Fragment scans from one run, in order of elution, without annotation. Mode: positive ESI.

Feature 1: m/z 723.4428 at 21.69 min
mz,intensity
226.952,3
642.901,3
653.924,3
723.444,100

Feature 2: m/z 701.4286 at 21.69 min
mz,intensity
90.977,10
158.964,3
226.952,24
294.939,5
362.927,12
430.915,4
631.912,3
632.411,4
701.430,100

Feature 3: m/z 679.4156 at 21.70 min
mz,intensity
677.484,4
679.417,100

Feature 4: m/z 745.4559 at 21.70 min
mz,intensity
195.004,22
676.437,5
743.484,7
745.455,100

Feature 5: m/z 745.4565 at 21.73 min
mz,intensity
195.004,33
743.483,12
745.456,100

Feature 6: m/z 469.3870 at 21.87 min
mz,intensity
85.998,5
90.978,8
129.988,15
158.964,8
197.975,10
226.952,7
265.964,15
469.387,100

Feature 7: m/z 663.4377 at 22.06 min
mz,intensity
457.362,5
663.438,100

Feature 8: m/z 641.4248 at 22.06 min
mz,intensity
265.962,4
639.409,6
641.425,100

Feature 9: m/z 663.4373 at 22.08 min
mz,intensity
662.431,10
662.931,9
663.438,100

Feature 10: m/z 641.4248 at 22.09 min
mz,intensity
639.410,7
641.424,100

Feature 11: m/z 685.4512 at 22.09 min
mz,intensity
226.952,4
683.432,4
685.450,100

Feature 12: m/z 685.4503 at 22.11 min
mz,intensity
684.442,14
684.944,9
685.451,100

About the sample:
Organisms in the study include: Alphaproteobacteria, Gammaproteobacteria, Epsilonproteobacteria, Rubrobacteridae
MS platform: maXis
Sample: method: C18 reversed phase, positive ESI, maXis QToF; extract: acetone extract of biomass; material: bacterial cells
Project: A metabolomics toolbox to assess and compare the metabolic potential of unexplored recalcitrant bacteria
Tags: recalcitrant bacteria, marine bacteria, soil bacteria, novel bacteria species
